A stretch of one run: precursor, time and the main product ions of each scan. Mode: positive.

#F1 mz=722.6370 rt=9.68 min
>50%:
283.2667, 719.5106, 720.6273
15-50%:
117.0915, 173.1544, 233.1816, 284.2704, 310.2701, 595.1854, 715.0482, 717.4248, 718.6362, 720.5255, 720.5734

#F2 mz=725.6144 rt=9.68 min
>50%:
722.5505, 723.0516
15-50%:
337.1052, 381.1034, 723.5615, 724.0521
<15%:
117.0911, 173.1563, 261.7093, 273.2100, 302.2048, 443.2779, 722.3303, 723.8512

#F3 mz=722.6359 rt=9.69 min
>50%:
115.1098, 173.1530, 283.2621, 720.5498, 720.6210
15-50%:
117.0911, 233.1728, 282.2487, 284.2661, 381.1079, 714.0321, 714.5399, 716.5117, 719.6187

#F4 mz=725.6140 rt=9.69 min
>50%:
722.5490, 723.0532
15-50%:
115.1112, 723.5567, 724.0522
<15%:
117.0892, 159.1399, 173.1552, 231.1978, 233.1749, 337.1066, 381.1097, 714.5394, 721.8470

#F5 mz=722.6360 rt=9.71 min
>50%:
115.1109, 117.0911, 173.1526, 283.2658, 714.5367
15-50%:
175.1329, 231.1941, 233.1717, 284.2661, 714.0370, 718.6069, 720.2170, 720.5435, 720.6349

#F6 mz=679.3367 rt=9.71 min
>50%:
337.1035, 365.1359
15-50%:
366.1371
<15%:
233.1731, 283.2621, 338.1066, 339.1092, 361.2372, 365.0430, 366.1873, 367.1424, 663.4501, 677.5347, 677.6108

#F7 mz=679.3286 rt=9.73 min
>50%:
365.1346
15-50%:
337.1036, 338.1049, 366.1395
<15%:
173.1471, 206.8557, 283.2624, 284.2708, 347.2848, 361.2414, 367.1407, 676.6119, 677.4623, 677.6062

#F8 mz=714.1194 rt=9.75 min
>50%:
173.1537
15-50%:
115.1132, 117.0897, 231.1913, 250.2018, 269.7134, 272.2002, 298.7335, 299.2359, 347.2794, 357.2838, 377.1917, 711.5576, 712.5499

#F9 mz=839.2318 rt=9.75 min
>50%:
117.0927, 173.1549, 174.1551, 227.2019, 231.1958, 269.2464, 836.6404, 837.6381
15-50%:
115.0774, 291.2156, 309.2865, 835.7010, 835.9551, 836.7469

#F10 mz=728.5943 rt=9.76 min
>50%:
725.0293, 725.5316, 726.0321
<15%:
115.1123, 173.1541, 175.1343, 231.1969, 272.1875, 369.2630, 716.5139, 724.5523, 726.2445, 726.5302, 727.0280

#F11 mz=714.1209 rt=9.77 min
>50%:
115.1118, 231.1960
15-50%:
173.1514, 214.1550, 232.1982, 233.1749, 269.7237, 298.7416, 356.7823, 710.6025, 711.0148, 711.5494, 712.0663, 712.5477

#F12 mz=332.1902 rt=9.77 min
>50%:
149.0593
15-50%:
105.0343
<15%:
98.0441, 105.0554, 106.0374, 107.0399, 107.9656, 131.0711, 150.0629, 192.1121, 249.1454, 279.1975, 295.1880, 313.2057

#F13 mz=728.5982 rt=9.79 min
>50%:
725.0284, 725.5318, 726.0321
15-50%:
726.5349
<15%:
115.1109, 117.0907, 173.1528, 214.1545, 273.1935, 429.2814, 716.5187, 717.0116, 726.1332, 727.0397

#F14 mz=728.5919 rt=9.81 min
>50%:
725.0294, 725.5312, 726.0319
15-50%:
726.5308
<15%:
115.1130, 173.1530, 231.1940, 243.1785, 272.1909, 371.2385, 429.2714, 717.0100, 724.5473, 727.0401

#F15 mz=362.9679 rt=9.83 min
>50%:
105.0326, 163.0742
15-50%:
164.0762, 226.9496, 343.1522
<15%:
106.0368, 135.1172, 145.9747, 165.0871, 271.1825, 307.1919, 345.1592, 361.1964, 361.3280

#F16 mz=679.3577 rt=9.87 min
>50%:
337.1034, 365.1353
15-50%:
366.1372
<15%:
283.2614, 301.2237, 309.2864, 338.1068, 339.1115, 362.9360, 364.3257, 367.1446, 629.1008, 675.5215, 677.5698

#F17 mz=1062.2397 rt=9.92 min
>50%:
141.1128
<15%:
112.0851, 126.9788, 142.1111, 188.7919, 373.9564, 411.1540, 426.2394, 443.1690, 444.1238, 574.7051, 770.8081, 938.7260, 991.4530

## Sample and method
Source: Homo sapiens
Acquired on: maXis
Preparation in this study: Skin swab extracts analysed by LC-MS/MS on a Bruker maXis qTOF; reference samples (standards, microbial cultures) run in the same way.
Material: skin swab
Title: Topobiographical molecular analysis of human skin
